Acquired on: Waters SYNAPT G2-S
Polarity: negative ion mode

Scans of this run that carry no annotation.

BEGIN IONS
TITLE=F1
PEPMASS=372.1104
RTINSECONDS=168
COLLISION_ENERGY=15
122.0370 18
135.0449 170
136.0485 16
191.0711 85
192.0747 11
208.0974 127
274.1441 10
292.1544 999
293.1571 186
294.1599 15
372.1105 491
END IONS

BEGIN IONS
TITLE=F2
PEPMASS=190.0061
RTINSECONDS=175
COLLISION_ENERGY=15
81.9533 29
105.0345 27
106.0420 23
107.0499 999
108.0540 141
109.0534 57
109.0570 69
110.0595 12
123.0448 22
END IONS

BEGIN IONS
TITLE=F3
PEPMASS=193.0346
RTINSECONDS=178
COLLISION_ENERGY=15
90.0442 235
93.0341 837
121.0283 999
122.0406 573
136.0532 220
141.0001 245
147.0419 617
149.0221 397
149.0569 264
150.0289 367
152.1785 307
165.0575 235
175.0380 426
176.0408 455
191.0349 250
END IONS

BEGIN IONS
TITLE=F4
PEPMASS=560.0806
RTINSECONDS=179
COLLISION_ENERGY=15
79.9576 72
80.9644 29
107.0501 89
108.0532 35
113.0256 43
114.0263 22
133.0142 24
187.0064 999
188.0058 31
188.0100 96
188.9990 46
189.0058 54
284.0874 30
319.1905 215
384.0539 29
433.4211 28
438.2033 27
493.0743 46
517.1887 31
517.1995 110
517.2129 39
560.0849 64
END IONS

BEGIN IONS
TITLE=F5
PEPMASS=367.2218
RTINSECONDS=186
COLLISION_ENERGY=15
99.0084 87
112.0163 41
138.0315 168
139.0380 46
140.0362 26
145.0311 45
147.0399 21
159.0401 20
159.0444 88
173.0445 21
187.0397 34
189.0580 22
208.0947 35
225.1252 76
239.1404 31
246.1140 19
267.1344 880
268.1380 157
288.1233 999
289.1268 112
367.2192 247
367.2264 92
END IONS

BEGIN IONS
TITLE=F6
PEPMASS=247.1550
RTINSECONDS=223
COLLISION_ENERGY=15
58.9461 127
79.9563 567
106.9816 144
108.0197 127
119.0144 229
121.0672 271
124.0087 999
136.9209 186
137.0587 356
138.9870 305
139.0397 203
147.0462 229
151.0446 212
161.0603 119
180.0973 144
182.1209 178
186.0652 415
220.0607 127
223.0644 135
233.0105 169
END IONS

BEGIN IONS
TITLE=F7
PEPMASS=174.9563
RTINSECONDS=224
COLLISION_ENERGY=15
134.0586 999
END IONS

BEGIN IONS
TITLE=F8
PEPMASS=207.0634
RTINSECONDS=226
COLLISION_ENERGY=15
75.0046 476
108.0331 999
126.9948 380
128.0009 357
131.0490 619
161.0589 357
162.0620 738
179.0667 357
201.9958 975
207.0658 500
END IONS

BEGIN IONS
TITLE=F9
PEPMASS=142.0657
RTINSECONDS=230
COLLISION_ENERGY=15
113.2743 333
140.0506 258
142.0645 999
END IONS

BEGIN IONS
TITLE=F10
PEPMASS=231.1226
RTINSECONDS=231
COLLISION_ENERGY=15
79.9567 57
96.9620 79
123.0814 114
125.0933 111
138.0311 75
158.0583 107
162.0346 143
168.9162 75
171.1021 999
172.1049 340
178.0509 54
188.0475 60
195.1016 61
END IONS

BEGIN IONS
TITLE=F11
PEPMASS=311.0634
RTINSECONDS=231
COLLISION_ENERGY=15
122.0380 235
130.9651 96
134.0240 83
136.0507 93
137.0608 999
140.0507 99
142.0660 470
161.0203 173
168.0445 72
170.0552 92
182.0767 120
197.0716 128
199.0880 147
200.0924 133
218.0641 80
231.1049 85
234.0827 104
243.0748 72
251.1610 136
266.0653 67
267.1118 67
285.0704 72
END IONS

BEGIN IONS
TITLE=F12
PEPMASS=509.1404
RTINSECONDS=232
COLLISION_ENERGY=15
75.0102 763
119.0509 672
134.0377 436
145.0631 395
155.1107 818
157.0622 472
157.9746 545
201.0013 563
217.8952 381
233.0872 708
246.9822 418
265.0283 908
265.0613 633
293.0506 381
331.1120 872
332.9312 472
336.1491 999
348.0699 545
383.1181 708
428.1980 490
441.1278 472
445.1936 549
END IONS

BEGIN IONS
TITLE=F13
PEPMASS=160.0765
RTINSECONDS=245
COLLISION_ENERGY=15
62.0809 999
END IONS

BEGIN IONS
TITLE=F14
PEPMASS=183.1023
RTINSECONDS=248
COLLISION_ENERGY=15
107.0514 526
109.1059 736
125.0962 999
153.0935 394
167.0694 421
END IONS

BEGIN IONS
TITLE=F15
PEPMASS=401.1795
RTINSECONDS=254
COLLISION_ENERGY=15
115.0041 37
121.0303 39
147.1185 44
153.0912 37
158.0819 37
162.0621 47
166.0673 85
170.9892 37
171.0869 65
177.0201 54
180.9980 41
183.1012 54
225.1110 42
238.1479 70
241.8674 39
245.8918 41
251.2280 72
286.8992 55
298.2552 47
333.0984 41
367.9236 47
401.1800 999
END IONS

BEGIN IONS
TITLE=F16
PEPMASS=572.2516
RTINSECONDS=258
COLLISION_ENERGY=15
96.9604 89
98.9559 7
473.7001 5
572.2524 999
END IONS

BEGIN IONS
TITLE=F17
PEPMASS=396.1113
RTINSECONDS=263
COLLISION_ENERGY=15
75.0081 35
79.9579 41
99.0081 62
147.0449 154
148.0532 128
162.9541 35
163.9547 36
168.1050 224
169.1019 33
215.0759 36
223.0957 43
228.0083 43
242.0194 34
254.0406 36
257.0862 35
273.0760 48
273.1431 41
288.1898 58
316.1546 854
316.7409 34
317.1566 74
396.1115 999
END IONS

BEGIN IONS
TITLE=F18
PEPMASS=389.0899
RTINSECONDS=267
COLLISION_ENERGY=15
109.0278 64
121.0306 126
121.0820 77
137.0244 174
138.0306 64
165.0182 419
165.0540 154
167.0347 999
168.0408 64
169.1274 108
179.1070 71
180.0430 726
181.0481 249
182.0642 137
195.0646 362
235.0972 750
236.1010 90
250.1188 351
250.1472 73
265.1464 77
327.1884 77
389.0868 715
END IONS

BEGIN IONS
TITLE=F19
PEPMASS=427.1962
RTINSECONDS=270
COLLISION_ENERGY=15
71.0117 73
75.9966 52
96.9611 269
99.0453 52
147.0423 52
151.1154 65
177.0875 52
183.1011 79
185.1153 60
186.0945 75
219.1408 50
247.9775 85
249.1142 48
278.1092 142
282.2044 50
360.2423 48
361.9941 79
382.2206 58
391.9409 71
408.0655 69
410.1876 56
427.1972 999
END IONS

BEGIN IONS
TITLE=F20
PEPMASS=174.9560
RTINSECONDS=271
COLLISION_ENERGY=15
130.0661 805
130.9655 638
131.0705 888
131.9720 472
159.8940 999
160.0389 860
END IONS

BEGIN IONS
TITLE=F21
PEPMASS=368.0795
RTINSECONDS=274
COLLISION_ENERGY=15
94.0290 75
96.0453 189
134.0377 77
135.0446 959
136.0473 132
136.0526 68
146.0341 36
164.0776 35
191.0713 999
192.0738 270
193.0772 45
201.9946 37
244.1321 40
246.0617 36
258.0097 64
261.9588 51
269.1527 37
288.1230 941
289.1257 75
289.1329 59
292.1539 61
368.0790 621
END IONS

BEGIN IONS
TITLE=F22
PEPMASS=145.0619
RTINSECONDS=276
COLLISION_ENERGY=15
82.0295 999
117.0572 836
118.2584 550
END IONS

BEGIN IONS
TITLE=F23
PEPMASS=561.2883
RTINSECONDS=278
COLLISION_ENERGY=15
109.0411 27
127.0512 175
128.0349 50
140.1079 29
145.0617 215
146.0665 14
207.1501 120
208.1530 18
225.1595 27
251.1406 77
252.1402 24
269.1498 999
270.1530 188
271.1497 22
319.1909 80
561.2852 173
END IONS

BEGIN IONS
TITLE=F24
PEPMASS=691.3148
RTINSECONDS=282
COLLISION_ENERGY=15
85.0296 12
113.0246 21
345.1545 999
346.1581 149
347.1602 25
END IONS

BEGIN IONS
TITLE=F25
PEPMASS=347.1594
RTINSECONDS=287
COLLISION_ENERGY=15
67.0192 242
72.9910 288
75.0085 469
85.0283 378
85.0324 393
98.9777 424
113.0264 999
114.0271 802
121.0309 515
128.9353 303
175.0381 651
191.9166 242
208.8656 318
235.0304 409
242.9965 560
259.1455 242
287.1488 272
347.1571 452
END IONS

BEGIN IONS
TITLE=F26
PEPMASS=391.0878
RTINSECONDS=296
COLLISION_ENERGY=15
113.0244 345
137.0235 179
137.0282 217
138.0343 672
151.8151 218
163.0421 188
166.9126 200
167.0358 333
168.0358 502
176.0497 170
223.0416 194
233.1185 490
247.0314 182
263.1291 194
267.1349 999
268.1360 393
274.0743 200
278.8538 188
326.0699 194
345.1569 666
346.1609 309
391.0879 363
END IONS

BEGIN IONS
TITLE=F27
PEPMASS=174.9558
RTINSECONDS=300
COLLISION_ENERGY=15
119.9720 999
END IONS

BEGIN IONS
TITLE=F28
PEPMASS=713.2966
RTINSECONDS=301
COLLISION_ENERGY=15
71.0140 10
75.0082 12
85.0299 13
99.0093 13
113.0247 30
345.1544 999
346.1576 171
347.1602 36
713.2957 998
END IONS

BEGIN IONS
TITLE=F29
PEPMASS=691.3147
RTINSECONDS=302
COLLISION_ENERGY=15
113.0243 19
345.1542 999
346.1571 177
347.1613 30
END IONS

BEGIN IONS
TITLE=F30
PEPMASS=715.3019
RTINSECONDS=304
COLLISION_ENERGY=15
80.8969 652
175.0239 611
263.0985 264
309.0282 291
345.1483 999
346.1562 541
346.1685 324
355.8714 583
363.1144 264
373.9518 430
381.1316 278
406.1863 264
429.2037 333
482.3882 389
483.5127 694
502.1432 361
517.1944 291
535.1524 319
579.0453 402
632.4792 694
671.2388 333
673.3611 430
END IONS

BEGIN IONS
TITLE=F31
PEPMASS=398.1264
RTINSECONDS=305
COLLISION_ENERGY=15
85.0297 26
95.0512 49
109.0294 25
119.0526 29
121.0287 31
128.0371 23
140.0352 29
148.0527 199
161.0578 46
199.0773 48
203.0650 28
208.8392 36
217.0870 165
234.1130 88
247.0616 25
273.1956 26
318.1704 999
318.8198 59
319.1737 242
320.1767 26
363.3767 34
398.1261 520
END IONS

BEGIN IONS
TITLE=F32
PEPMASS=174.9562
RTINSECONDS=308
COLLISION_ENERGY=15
102.9718 999
END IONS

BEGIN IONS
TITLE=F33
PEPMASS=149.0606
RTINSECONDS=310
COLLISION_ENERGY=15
108.0230 999
149.0613 966
END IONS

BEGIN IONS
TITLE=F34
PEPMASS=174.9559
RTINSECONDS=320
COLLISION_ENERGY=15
86.9687 999
END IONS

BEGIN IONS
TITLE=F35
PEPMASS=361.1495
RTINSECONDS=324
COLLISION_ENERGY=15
72.9916 540
85.0275 702
109.0661 648
114.9487 540
138.8982 594
153.1300 486
162.9570 837
180.9219 486
204.0729 675
225.1843 810
236.8278 621
245.1096 486
245.8601 459
247.1381 999
251.9959 540
255.0595 459
265.1103 486
295.2079 675
316.1211 783
317.1751 864
317.1974 621
358.2224 891
END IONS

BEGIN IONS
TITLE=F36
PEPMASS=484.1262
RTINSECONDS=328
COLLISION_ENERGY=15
96.9607 20
99.0123 25
101.0617 24
146.0390 13
151.0377 12
159.0462 31
160.0537 14
188.0440 35
211.9995 15
265.1438 29
271.1151 17
272.1299 999
273.1322 197
275.7497 32
283.0910 13
304.8501 13
314.2908 14
352.0840 45
369.8378 17
407.1126 17
419.1950 15
484.1292 46
END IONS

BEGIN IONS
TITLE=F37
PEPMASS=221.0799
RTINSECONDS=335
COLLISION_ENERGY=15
89.0270 500
96.1274 357
149.0593 999
161.0570 547
221.0839 975
END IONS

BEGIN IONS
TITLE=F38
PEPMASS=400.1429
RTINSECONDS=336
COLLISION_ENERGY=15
124.0081 178
143.0901 320
167.0333 187
176.0371 142
194.0367 160
207.1026 178
207.8596 249
212.0504 222
216.9953 249
221.1164 213
222.0408 382
227.1672 169
250.0645 249
266.8172 231
276.1995 169
285.0620 213
285.1394 231
307.8726 196
310.0436 285
312.1491 240
322.1230 382
400.1420 999
END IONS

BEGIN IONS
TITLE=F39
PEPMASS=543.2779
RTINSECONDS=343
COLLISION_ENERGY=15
85.0299 7
113.0245 17
337.2357 10
425.2538 8
461.1370 7
483.2531 7
525.2679 14
526.2735 7
543.2779 999
END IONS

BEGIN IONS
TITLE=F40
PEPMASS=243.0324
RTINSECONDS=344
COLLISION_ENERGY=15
105.0336 14
116.0493 13
121.0296 52
122.1576 12
140.0509 73
140.0566 12
142.0651 406
143.0695 36
147.0446 34
148.0527 999
149.0563 107
158.0794 10
162.9560 27
163.0762 217
164.0791 32
168.0415 25
170.0547 14
201.9919 15
215.0332 19
230.0517 13
230.0596 13
243.0349 17
END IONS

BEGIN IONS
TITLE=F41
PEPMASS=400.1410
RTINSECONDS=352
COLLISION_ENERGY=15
75.0087 208
113.0233 221
137.9791 216
148.0509 294
151.0027 449
152.0112 225
177.0196 199
181.1210 325
183.9921 147
219.0975 147
222.9986 238
225.1120 247
225.1537 255
228.1263 169
285.0401 528
308.0280 902
308.0359 281
323.0517 999
355.1161 203
370.7389 160
387.9871 156
400.1407 167
END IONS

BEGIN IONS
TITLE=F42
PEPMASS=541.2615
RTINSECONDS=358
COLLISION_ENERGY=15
113.0223 18
180.9122 17
219.0820 10
254.0591 12
257.1738 18
275.2030 16
305.2089 10
335.2223 20
347.3575 11
353.1454 15
365.2331 10
367.1645 10
391.0268 10
397.8846 9
423.2359 11
423.2440 11
461.2573 10
466.5634 10
473.1755 10
479.2612 14
492.1296 10
541.2604 999
END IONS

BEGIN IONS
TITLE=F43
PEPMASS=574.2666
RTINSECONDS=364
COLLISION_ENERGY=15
170.0081 109
263.9786 90
288.1293 83
358.2254 101
399.0750 105
400.2093 113
401.1172 106
451.2405 158
462.1449 86
496.4807 105
506.1978 131
509.2320 188
511.2560 101
517.1951 116
527.2823 999
528.2856 271
529.2894 154
531.2048 118
531.2183 216
537.2695 94
541.2553 319
574.2728 188
END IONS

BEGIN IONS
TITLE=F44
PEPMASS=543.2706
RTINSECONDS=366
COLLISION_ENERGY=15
72.9935 14
85.0324 21
99.0104 22
113.0265 15
117.0208 14
158.0377 15
257.0248 18
292.1963 19
307.1530 18
318.2173 15
336.2240 35
374.2623 15
403.4226 15
477.2056 19
478.2652 17
482.2475 24
482.2697 24
512.2518 27
524.2478 28
525.2574 26
535.2007 15
543.2689 999
END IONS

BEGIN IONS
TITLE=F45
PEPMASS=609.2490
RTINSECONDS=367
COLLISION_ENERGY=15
95.0489 97
199.1151 77
329.0949 84
350.9820 79
459.2029 107
503.2143 178
503.2261 215
504.2124 86
504.2324 240
525.2206 109
528.6111 86
533.2313 999
533.2450 179
534.2413 274
535.2231 98
541.2632 942
542.2634 139
545.2337 144
563.2067 90
563.2484 280
566.2026 97
585.0392 79
END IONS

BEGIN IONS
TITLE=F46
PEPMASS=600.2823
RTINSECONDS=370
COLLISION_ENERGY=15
96.9601 81
600.2819 999
END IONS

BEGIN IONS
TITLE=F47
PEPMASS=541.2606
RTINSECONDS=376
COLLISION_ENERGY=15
85.0293 11
113.0239 17
247.1694 5
275.2007 17
335.2211 26
336.2249 6
510.2396 7
522.2394 6
541.2623 999
END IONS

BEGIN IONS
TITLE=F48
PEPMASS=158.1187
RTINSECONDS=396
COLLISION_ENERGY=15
52.3159 999
END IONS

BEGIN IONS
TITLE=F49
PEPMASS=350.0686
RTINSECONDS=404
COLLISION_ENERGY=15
85.8641 16
115.0412 15
135.0451 137
143.0479 13
145.0286 44
146.0352 24
146.0424 13
159.0444 295
160.0474 27
160.0537 15
187.0379 116
188.0478 32
191.0693 38
228.1024 30
270.1123 999
271.1157 157
272.1271 290
273.1310 43
274.1437 420
285.1104 13
305.1573 15
350.0683 28
END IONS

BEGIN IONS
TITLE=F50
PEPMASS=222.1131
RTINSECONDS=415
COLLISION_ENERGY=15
63.0116 97
71.9092 180
72.9361 122
74.0237 101
96.9597 999
99.1297 105
110.0620 180
113.9093 151
121.1013 407
122.1036 109
125.0939 109
152.0817 109
152.8537 109
176.8042 113
177.0231 101
180.1648 151
191.8712 222
199.9459 126
216.8038 122
216.9970 109
218.1934 101
222.1105 667
END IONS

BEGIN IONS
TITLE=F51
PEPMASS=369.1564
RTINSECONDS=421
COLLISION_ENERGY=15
79.9566 10
81.9530 11
96.9599 511
97.9595 40
98.9556 275
99.0061 8
99.1366 10
100.9607 8
114.0270 13
361.3859 12
369.1560 999
END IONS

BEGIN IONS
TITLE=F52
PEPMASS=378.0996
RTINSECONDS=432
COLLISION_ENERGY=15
109.0428 23
130.9691 36
137.0226 45
145.0625 109
159.0444 25
161.0617 26
171.0428 24
172.0529 45
174.9557 24
185.0614 92
195.0482 34
213.0540 34
214.0601 34
286.1066 27
298.1433 999
299.1440 85
299.1488 149
300.1517 70
311.1687 24
311.2382 27
359.0733 27
378.0981 38
END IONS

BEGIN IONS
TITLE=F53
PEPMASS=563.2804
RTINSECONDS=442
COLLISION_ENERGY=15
85.0303 180
96.9594 173
215.0338 240
360.1777 285
373.2719 382
387.2155 195
391.2838 999
391.2907 852
408.0912 218
408.9002 165
446.2829 324
447.2793 195
456.7608 195
457.2047 458
482.2865 218
495.2552 240
495.2939 278
495.3235 286
520.2117 233
522.1973 180
522.9438 443
526.1392 173
END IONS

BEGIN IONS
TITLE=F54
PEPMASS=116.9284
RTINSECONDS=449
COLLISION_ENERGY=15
99.9250 999
101.9287 174
116.9269 333
END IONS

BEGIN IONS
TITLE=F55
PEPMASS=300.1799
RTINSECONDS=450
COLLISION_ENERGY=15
78.9612 212
82.0057 624
116.9319 207
121.0294 350
199.0627 387
200.0188 475
241.1784 250
252.1078 187
255.1940 187
259.1701 225
283.8366 999
285.1870 225
END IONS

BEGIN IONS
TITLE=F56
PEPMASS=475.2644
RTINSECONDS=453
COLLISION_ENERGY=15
98.9580 182
103.0046 213
116.0094 143
121.0406 443
183.1369 148
206.8926 139
223.1687 999
224.1726 148
244.2150 235
274.2135 211
277.9493 161
281.1990 169
286.2197 230
299.1582 178
299.8087 143
301.1565 178
370.9904 169
399.0474 148
424.7278 187
432.3074 500
433.1794 143
475.2689 326
END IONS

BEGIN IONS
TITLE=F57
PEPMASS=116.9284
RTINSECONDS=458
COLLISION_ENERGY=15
51.9851 239
99.9243 999
100.9257 718
116.9276 592
116.9314 309
END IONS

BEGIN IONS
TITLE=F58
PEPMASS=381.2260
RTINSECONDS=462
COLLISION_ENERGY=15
120.0491 87
133.0654 236
161.0960 161
169.1014 120
200.8799 85
206.1602 143
225.0567 116
233.0712 397
235.1704 999
235.9056 98
236.1744 290
243.1767 116
246.8828 116
251.1487 152
253.1402 98
256.2374 98
278.2543 94
329.2272 152
337.1047 103
337.1964 116
357.2275 89
381.2268 543
END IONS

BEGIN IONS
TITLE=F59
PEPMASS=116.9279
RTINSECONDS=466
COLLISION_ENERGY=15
99.9258 999
116.9278 266
END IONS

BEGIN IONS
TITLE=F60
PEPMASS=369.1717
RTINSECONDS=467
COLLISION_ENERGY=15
96.9604 519
99.9261 367
134.9737 354
136.9514 619
150.1008 379
172.9881 365
181.1511 341
183.0116 708
197.1549 379
204.0124 341
225.0852 329
237.0808 999
240.0742 430
245.1152 645
246.0515 329
263.0607 367
279.0690 341
289.1090 544
297.3680 480
323.2256 367
365.2134 607
369.1731 809
END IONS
